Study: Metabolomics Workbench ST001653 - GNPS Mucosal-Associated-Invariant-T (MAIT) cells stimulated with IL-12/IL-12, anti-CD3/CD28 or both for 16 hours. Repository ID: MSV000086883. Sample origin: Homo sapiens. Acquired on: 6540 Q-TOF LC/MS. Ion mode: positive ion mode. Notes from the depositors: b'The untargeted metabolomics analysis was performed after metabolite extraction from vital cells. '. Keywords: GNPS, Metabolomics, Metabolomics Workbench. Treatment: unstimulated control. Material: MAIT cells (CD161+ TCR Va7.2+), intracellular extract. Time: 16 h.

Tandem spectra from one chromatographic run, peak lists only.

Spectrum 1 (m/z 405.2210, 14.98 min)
405.2249/100 305.0962/42 169.0828/36 263.1183/33 307.1493/32 252.1225/31 87.0423/29 145.0486/29 248.1574/26 205.1184/26 304.9670/24 309.1489/24 149.0575/23 90.9753/23 135.0016/23 345.8365/22 307.9714/20 292.1565/18 212.9117/15 306.1642/14 313.0641/14 330.7965/10

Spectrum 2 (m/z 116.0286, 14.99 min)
77.0357/100 60.0432/68 72.0796/14 76.0468/9

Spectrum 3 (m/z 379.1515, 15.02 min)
236.1239/100 267.1568/78 347.1744/69 304.8545/69 234.1172/66 322.1677/64 293.1693/41 276.1882/39 261.1417/37 361.2305/34 200.8874/30 264.9235/21 130.0828/20 196.1577/20 135.0003/20 277.1948/19 107.9661/17 107.0142/16 289.0573/15 321.2535/12 181.0815/11 329.0329/11

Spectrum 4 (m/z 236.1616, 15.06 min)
103.0728/100 84.9591/74 79.9813/62 195.0392/58 141.0461/45 225.1700/15 178.9152/13 129.8297/12 84.9771/12 232.8564/7 103.1310/5 84.9956/5 141.0750/4

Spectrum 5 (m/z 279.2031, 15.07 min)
279.2025/100 143.9943/54 133.0623/41 64.0162/31 187.0199/27 243.8893/18 146.0172/13 149.0548/12 84.9586/9 235.8229/8 123.8597/8 250.1713/5 181.9904/4 64.0374/3 133.1155/3 148.0720/2 144.0599/2 152.9593/1

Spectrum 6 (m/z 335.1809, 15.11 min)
335.1798/100 178.0718/22 306.1766/20 250.1743/16 221.1191/16 153.0477/14 89.0588/14 303.1529/13 258.1210/10 174.8772/10 291.1930/7 168.1112/6 279.0863/6 320.2941/5 61.9075/4 269.1336/3 303.1923/1 89.0851/1 250.0440/1 250.2483/1 257.1696/1 291.2292/1

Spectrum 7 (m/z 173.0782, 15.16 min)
146.0856/100 96.9592/85 86.9533/55 102.0936/36 72.9344/26 113.9618/13 86.9891/6 150.9271/6 87.0088/5 150.9116/5 96.9983/4

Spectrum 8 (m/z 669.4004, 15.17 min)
669.4024/100 133.0851/17 506.8392/16 540.7509/15 557.9791/8 271.1255/7 567.6821/7 587.5733/6 542.2447/5 534.7825/4 607.0629/4 175.0969/4 411.6699/4 627.2582/3 231.2461/3 399.0608/3 542.2641/3 489.7697/3 493.6890/2 606.7635/2 441.8367/2 640.2574/2

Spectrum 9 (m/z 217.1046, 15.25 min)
217.1036/100 101.1126/51 143.0864/37 164.1417/33 171.0331/33 96.9962/32 80.9448/27 133.0998/27 156.8934/17 131.0127/15 195.0673/10 171.0730/5 71.8899/2 164.1772/2

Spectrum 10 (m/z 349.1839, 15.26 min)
349.1842/100 95.0080/24 90.9760/23 123.0385/20 163.0712/19 317.1755/17 320.1487/12 137.0638/10 229.1131/10 291.1554/9 193.0825/9 164.0179/8 170.1108/8 259.2936/7 333.1281/4 95.0334/3 317.2268/2 229.1421/2 259.2413/2 320.1943/2 164.0398/2 233.1379/1

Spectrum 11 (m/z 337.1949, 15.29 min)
337.1966/100 323.2193/12 135.0018/10 167.0662/9 164.9169/7 279.0875/6 137.0318/6 306.1799/5 178.9464/5 186.9120/5 305.2093/3 307.1486/2 279.2267/1 139.9363/1 182.9799/1 321.2174/1 323.2993/1 167.1235/1

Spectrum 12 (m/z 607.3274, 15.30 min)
607.3293/100 89.0579/15 389.1872/9 591.8832/8 526.7739/8 278.8898/7 338.8588/5 520.7390/4 578.6788/3 589.7017/3 552.3481/2 349.1659/2 350.8824/2 397.2363/2 568.6748/2 603.7681/2 457.4386/1 605.1182/1 575.1327/1 454.7290/1 89.0990/1

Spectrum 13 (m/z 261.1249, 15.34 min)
214.2162/100 84.9588/85 157.8735/52 192.8494/50 97.0273/49 244.2258/38 145.0157/31 144.0940/31 107.0468/22 188.9028/18 167.0848/15 87.0664/9 195.0076/8 214.2573/7 152.9034/7 192.8772/7 145.0399/3

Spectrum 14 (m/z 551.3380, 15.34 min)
551.3401/100 90.9758/19 137.0573/11 67.0541/9 427.7817/7 262.9209/6 486.2750/6 250.1761/5 348.8123/5 438.8469/5 506.1077/5 451.1863/5 532.9623/4 309.1294/4 263.1226/3 307.1465/3 351.8232/3 523.2410/2 80.9466/2 247.1266/2 426.6989/2 408.8165/1

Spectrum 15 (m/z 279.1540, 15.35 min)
279.1547/100 151.0726/96 82.9437/65 80.9470/65 196.8613/52 123.1156/33 241.0979/32 190.0457/29 86.0935/28 145.1903/23 82.9838/23 108.9603/20 135.0342/19 201.8841/19 84.9606/18 151.1061/10 98.0201/9 122.9380/5 190.0800/5 246.9981/4 151.1254/4 80.9866/3

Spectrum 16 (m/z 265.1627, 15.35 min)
121.0490/100 180.9360/65 109.0663/60 220.1657/58 183.0095/48 63.0420/41 189.1221/33 211.1172/26 84.9576/25 234.1088/12 148.1909/11 208.7941/9 113.1125/8 209.2418/7 183.0427/6 121.0935/6 83.9277/5 220.2067/4 121.1104/2 109.1084/2

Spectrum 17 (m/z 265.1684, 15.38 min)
204.9199/100 207.1431/79 113.0795/60 85.9967/59 157.9713/25 206.9353/21 209.0772/18 140.9588/17 243.7481/11 205.2093/8 207.1987/8 204.9619/6 134.9401/4 211.1197/4 204.9837/4 140.9821/3 113.1276/3

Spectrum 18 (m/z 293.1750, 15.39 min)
70.0647/100 221.8279/57 90.9755/55 206.9146/41 103.0965/38 211.9736/28 262.1479/27 153.0885/27 248.1626/22 197.9445/6 221.8784/3 212.1000/3

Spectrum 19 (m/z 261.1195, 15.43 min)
103.0928/100 135.0440/70 214.2175/66 220.0524/54 175.1092/47 81.0664/38 172.8857/38 154.8930/27 175.0592/25 202.2074/22 140.0473/14 103.1381/6 145.8455/4 236.0144/3

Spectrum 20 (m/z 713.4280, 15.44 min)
713.4269/100 133.0833/16 378.1960/15 123.0773/15 612.7159/9 443.8469/8 80.9457/7 440.8657/6 630.7584/6 596.8676/6 415.0471/6 600.7452/5 647.6998/5 596.0404/5 696.8168/5 600.9578/3 649.9420/3 335.9151/3 595.8177/3 349.0124/2 581.0909/2 601.7338/2

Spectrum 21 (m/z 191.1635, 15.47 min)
135.0437/100 116.9745/70 152.9759/63 100.9915/50 80.0483/40 176.9075/30 122.9656/14 141.1132/9 80.0719/6 117.0238/6 135.1049/4 176.9386/3 153.0325/3

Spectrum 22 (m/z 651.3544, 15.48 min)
651.3533/100 641.0700/13 89.0572/13 461.8083/13 280.8854/8 216.9208/6 197.9752/6 592.2746/5 554.6152/5 454.8408/4 633.6637/3 445.9781/3 418.7235/3 412.8423/3 634.8252/2 389.8698/2 197.9895/2 448.8281/2 589.7466/2 454.8676/2 342.8240/2 565.1241/2

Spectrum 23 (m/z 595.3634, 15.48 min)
595.3641/100 80.9461/18 544.6729/12 540.2855/12 226.9483/11 136.0584/8 107.9664/8 257.9297/5 550.6309/4 397.2154/3 532.6562/3 252.9967/2 503.9283/2 592.3236/2 80.9774/2 459.7556/1 226.9900/1 136.0943/1 108.0029/1 544.8082/1

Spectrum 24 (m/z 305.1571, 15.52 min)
305.1558/100 90.9751/12 276.1657/9 74.0038/8 80.9464/8 224.9473/8 155.0714/7 158.8714/6 214.0497/6 151.0752/5 118.0872/4 273.2988/3 228.1765/2 251.8746/2 249.1049/2 273.2758/2 221.8054/1 276.9632/1 91.0064/1 276.2283/1

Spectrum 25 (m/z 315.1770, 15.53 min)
315.1752/100 116.0516/33 81.0320/32 124.0420/30 247.0036/29 90.9761/27 166.8900/27 226.2156/27 240.9078/23 209.1315/22 101.0583/21 102.0554/20 178.0844/18 197.0206/16 198.1800/16 184.1336/14 237.9200/13 298.7821/6 84.9582/4 116.0776/3 81.0585/3 240.9437/2

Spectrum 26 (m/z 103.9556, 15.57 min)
62.9893/100 66.3926/19 63.0270/16 75.1692/14 61.9637/12 67.2708/11

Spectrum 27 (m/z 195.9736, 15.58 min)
119.9415/100 132.9931/27 129.9933/25 195.9725/23 147.9807/18 117.9967/16 148.0047/15 69.0684/15 85.9652/13 130.9972/9 113.9399/8 120.9271/8 148.8692/6 96.0771/6 133.0192/5 110.0655/5 119.9892/5 119.1258/4 143.1491/3 112.8984/2

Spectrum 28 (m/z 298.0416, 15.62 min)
84.9593/100 118.0713/14 252.0362/14 180.9643/13 165.0315/13 133.0985/11 196.9714/10 227.0480/9 109.0987/8 176.0009/8 149.0237/7 279.8737/5 149.8857/5 283.2051/5 85.0117/4 253.0288/2 298.0384/2

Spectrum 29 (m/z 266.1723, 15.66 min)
266.1702/100 90.9751/38 165.0897/28 143.9726/24 165.0172/21 142.0132/19 157.0529/16 184.2031/16 98.9851/10 117.8952/9 248.1320/6 230.1410/6 101.9187/3 232.1418/2 165.1458/2 91.0097/2 128.9987/1 144.0221/1 91.0296/1 157.1045/1

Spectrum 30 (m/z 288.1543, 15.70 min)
62.0616/100 252.0367/80 288.1563/72 184.0009/65 185.8889/57 120.9247/54 151.0762/52 90.9740/48 233.0647/46 62.9796/42 145.0484/37 100.9915/34 220.8797/32 132.9731/31 71.0467/30 159.0427/30 74.0618/21 62.0823/15 113.1046/14 271.7499/12 239.2827/10 91.1095/10

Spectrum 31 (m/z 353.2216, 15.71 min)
288.1555/100 123.0402/94 321.2004/82 212.1986/80 155.0289/78 167.0665/73 101.9492/73 310.1308/63 270.0256/56 220.9440/53 295.2138/50 262.0920/49 297.2279/42 135.0797/41 143.1062/40 322.2111/36 293.1674/30 90.9739/27 337.1986/20 98.0437/17 287.8666/13 321.9951/12

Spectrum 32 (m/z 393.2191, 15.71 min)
363.2116/100 393.2180/79 111.0778/51 195.1224/49 258.8587/48 81.0248/36 305.1347/36 287.1748/32 337.0096/31 225.1095/29 276.8577/26 264.9364/26 263.1194/26 161.0939/26 180.9158/25 362.1950/24 286.8558/21 277.1962/21 179.0677/19 136.0467/19 306.1102/19 134.1120/18

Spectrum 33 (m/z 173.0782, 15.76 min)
146.0848/100 101.9397/76 79.0535/62 90.9022/58 87.0458/50 84.0522/48 115.9646/42 100.9313/21 146.1203/9 90.9213/8 101.9772/4 84.0807/4 173.0800/4 150.9116/4 87.0996/3 79.0973/3

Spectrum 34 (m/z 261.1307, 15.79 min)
261.1302/100 244.2265/12 109.0508/12 117.0701/7 207.0941/5 243.2496/5 113.0319/4 84.9575/3 244.2583/3 256.1774/2 97.1001/2 243.2816/1

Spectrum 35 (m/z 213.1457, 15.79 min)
77.0384/100 141.0006/20 182.9616/8 81.0677/8 113.0361/7 140.9142/6 84.9588/6 78.0410/5 75.0996/5 93.9734/5 74.0962/5 85.1000/4 77.0745/4 71.0839/4 92.9650/3 135.0453/3 60.0802/3 110.0564/2

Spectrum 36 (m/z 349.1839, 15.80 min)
349.1817/100 220.8837/30 235.0925/18 214.9154/13 175.0687/12 304.1105/12 158.0804/11 337.9707/10 164.0773/9 161.0963/9 82.9442/8 101.0571/8 245.1860/7 138.9684/6 141.1347/5 140.0722/5 291.1529/5 235.2463/5 233.1115/4 332.1889/4 111.0787/4 331.1846/4

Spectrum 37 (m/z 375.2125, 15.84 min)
375.2169/100 345.1996/93 240.8810/71 80.9476/47 119.0684/44 217.0789/40 220.9002/38 223.0945/36 224.0860/34 321.1325/32 289.1411/30 154.0548/28 359.2118/24 313.1060/22 288.1093/17 90.9732/16 353.3851/14 336.1811/12 193.9463/9 275.0736/7 119.0959/4 159.8578/4

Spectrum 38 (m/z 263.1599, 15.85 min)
203.1193/100 157.8738/97 236.1364/85 107.0856/77 74.0627/69 195.0733/44 188.9058/38 139.0199/36 203.1466/33 222.2198/22 109.0503/13 107.1189/12 263.1627/10 124.9868/8 195.1012/7 107.1404/6 74.0905/5

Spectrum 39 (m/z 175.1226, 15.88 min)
149.1194/100 175.1210/98 146.0806/87 112.0740/77 161.0942/56 156.9551/52 130.9229/52 118.9061/48 150.0233/46 160.0977/35 86.0177/24 143.1279/21 70.0640/19 149.1750/8 143.1494/5 112.1068/5 157.0088/4

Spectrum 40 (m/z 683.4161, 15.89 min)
683.4182/100 489.1410/4 449.1004/3 314.6951/3 410.1830/3 492.1068/3 95.8722/3 485.4364/3 431.1894/3 549.7774/3 545.8644/2 598.7425/2 613.3461/2 638.8839/2 570.0399/2 596.5480/2 593.7463/1 479.9118/1 495.2913/1 95.8826/1 473.9046/1 671.0785/1

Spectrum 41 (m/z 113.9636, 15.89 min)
72.9360/100 72.0784/71 79.0523/69 73.2475/22 91.1698/15 61.4989/13

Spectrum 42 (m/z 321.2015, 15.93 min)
321.2049/100 145.0178/81 112.0731/53 109.0988/50 303.1533/42 291.1568/39 197.0107/37 233.0131/32 231.0598/31 211.1477/29 186.9096/28 291.2072/20 136.0611/17 98.9176/16 233.1172/14 204.0977/14 119.1193/8 262.2219/7 305.1237/5 278.8191/5 303.2015/5 266.1227/5

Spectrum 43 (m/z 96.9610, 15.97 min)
80.9735/100 81.0175/6 81.0367/3 79.9761/2

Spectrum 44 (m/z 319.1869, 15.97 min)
319.1855/100 136.0616/29 259.1226/28 131.0819/27 82.9428/25 205.9086/24 86.0583/23 215.1613/21 227.2171/18 228.2280/18 198.1943/16 266.1098/14 193.0452/14 261.1406/12 118.0833/8 186.1369/6 263.1574/5 303.8913/4 203.0328/3 136.1066/3 185.9157/2 227.2521/2

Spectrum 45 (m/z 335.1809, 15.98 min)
335.1803/100 279.2360/36 122.0317/33 123.0397/26 261.1443/25 165.0852/19 167.1163/18 306.1399/17 70.0632/17 267.1006/17 93.0311/16 246.8329/16 266.1925/14 151.1085/14 84.9575/14 231.1678/14 319.1847/13 185.0551/13 81.0659/12 97.0275/12 153.0548/12 173.0452/11

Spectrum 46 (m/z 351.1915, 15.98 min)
321.2003/100 90.9782/20 272.8260/17 85.0629/17 322.2029/16 143.0947/15 163.0757/14 205.1222/14 108.9954/12 150.0140/11 101.0571/10 181.0809/10 165.0889/10 334.2043/9 223.1277/7 336.1731/7 285.0110/7 319.1825/7 293.1680/5 115.0824/4 258.2477/4 295.2087/4

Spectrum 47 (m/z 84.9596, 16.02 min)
72.4278/100

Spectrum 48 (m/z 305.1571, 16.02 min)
305.1573/100 193.0789/18 121.0059/16 153.0195/15 90.9778/14 280.1816/8 80.9477/7 169.8650/7 149.0566/6 97.0995/6 283.1406/6 275.1633/5 204.8337/4 166.0555/3 208.7969/3 283.0852/3 276.1612/2 165.0213/2 261.9901/2 253.1066/2 300.8007/2 238.8920/1

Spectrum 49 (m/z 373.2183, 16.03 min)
373.2190/100 138.1264/17 90.9751/17 317.0269/13 158.9249/11 176.0596/10 232.8786/9 337.2895/9 343.1862/8 335.1042/8 178.9436/7 245.0016/7 345.1974/7 133.0837/6 203.9096/6 339.1001/6 223.0561/5 312.7939/4 285.1875/4 133.0361/3 243.1642/2

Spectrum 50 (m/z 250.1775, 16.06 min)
250.1753/100 233.1494/25 100.0459/21 111.1180/18 160.9106/12 221.0810/9 224.0126/8 100.0768/2 161.1864/2 233.1950/2 221.1215/1 233.2124/1 160.9392/1

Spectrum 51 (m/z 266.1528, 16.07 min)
183.0653/100 250.9120/89 105.0681/75 132.9932/44 250.8885/42 223.0942/38 207.0937/18 171.2004/8 250.9754/7 223.1284/5 183.1203/5 249.2681/4

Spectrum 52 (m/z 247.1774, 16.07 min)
114.0974/100 247.1776/94 211.1439/67 174.9242/36 240.7475/27 208.8394/20 114.1438/9 174.9857/7 177.2286/6

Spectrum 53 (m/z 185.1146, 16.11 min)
99.9682/100 98.9603/72 130.1589/63 151.0377/62 67.0523/58 96.9605/42 84.9457/35 126.9635/34 172.0085/27 101.9637/24 107.0834/24 100.9550/9 97.0993/7 151.0897/3 126.9941/3

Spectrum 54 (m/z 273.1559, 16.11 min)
229.1106/100 184.1675/95 84.9549/81 193.0525/70 153.0553/61 232.8193/36 145.0610/31 233.1121/31 165.0349/29 254.8833/29 171.0699/15 229.0193/11 147.1129/8 229.1655/6

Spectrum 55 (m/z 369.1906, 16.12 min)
190.9785/100 311.1809/82 272.2014/75 265.1386/73 242.1394/73 125.0954/57 237.1158/56 272.2160/47 307.8242/41 339.8642/40 225.1586/39 213.8980/37 248.8697/35 216.8433/28 255.1539/24 200.0896/22 239.1215/17 203.9499/15 340.0789/15 88.0812/13 120.0013/13 318.2177/11

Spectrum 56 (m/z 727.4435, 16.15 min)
727.4412/100 158.9642/20 135.0026/12 148.9332/8 684.3572/7 639.9321/7 422.1360/7 526.7731/6 90.9747/5 701.3715/5 614.7043/5 390.1175/5 420.1760/4 474.2900/4 523.7823/4 363.1841/4 685.0206/3 300.3730/3 380.3607/3 560.8054/2 684.3864/2 669.9524/2

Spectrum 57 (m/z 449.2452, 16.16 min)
449.2490/100 258.1451/37 431.7508/31 359.2176/26 225.8762/23 137.0916/20 209.0775/20 133.0835/19 123.0390/19 307.1461/17 303.9626/17 206.1261/17 90.9745/16 99.0782/15 167.0665/14 125.0551/12 405.2311/11 123.1157/9 234.0207/9 414.1028/9 317.1265/7 392.0251/7

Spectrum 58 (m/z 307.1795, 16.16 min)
72.0663/100 222.8745/71 141.0151/67 97.0657/64 291.1504/64 107.0828/59 139.0406/59 237.0226/50 275.1543/41 132.9944/38 123.1115/34 265.0688/31 144.8388/20 144.8553/11 237.0568/9 139.8498/7 304.7956/7 291.2292/5 265.1021/3

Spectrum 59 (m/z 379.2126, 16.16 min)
62.9818/100 363.2066/85 339.0664/82 116.8448/78 379.2089/67 125.0536/65 319.1862/65 293.1149/65 307.1440/58 80.9464/53 347.2114/52 234.0770/45 308.2496/44 213.0141/43 238.1781/40 291.1561/38 128.9967/36 90.9767/34 210.0783/32 323.2646/31 217.0706/31 289.1756/30

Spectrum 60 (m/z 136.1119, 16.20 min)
136.1100/100 121.0884/79 94.0635/49 67.0416/36 77.0364/31 79.9465/28 91.0567/22 120.0807/13 122.1603/7 94.0890/6 67.0776/3 94.1072/2 79.9858/2 121.1352/2

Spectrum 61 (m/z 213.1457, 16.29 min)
60.0793/100 140.9147/81 158.9245/59 82.9453/53 123.0804/52 84.9575/50 194.9077/48 154.9731/47 82.9614/15 140.9413/14 194.9343/14 158.9506/11 140.9670/6

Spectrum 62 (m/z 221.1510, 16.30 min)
149.0213/100 84.9588/49 137.9658/37 90.9771/33 206.1582/21 97.9449/18 149.0570/14 151.9198/11 141.9738/9 120.9550/8 184.1076/4 162.8429/4 210.7836/3 84.9988/2

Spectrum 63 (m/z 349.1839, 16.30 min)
349.1823/100 254.0681/26 207.0796/25 261.1805/20 235.0997/19 218.9027/17 72.0819/16 266.0194/12 320.1845/12 125.0955/11 103.0115/8 90.9785/5 312.2032/5 315.1984/4 208.1796/3 175.9798/3 254.7365/3 222.9511/3 137.8623/3 61.0660/2 221.1476/2 311.2932/2
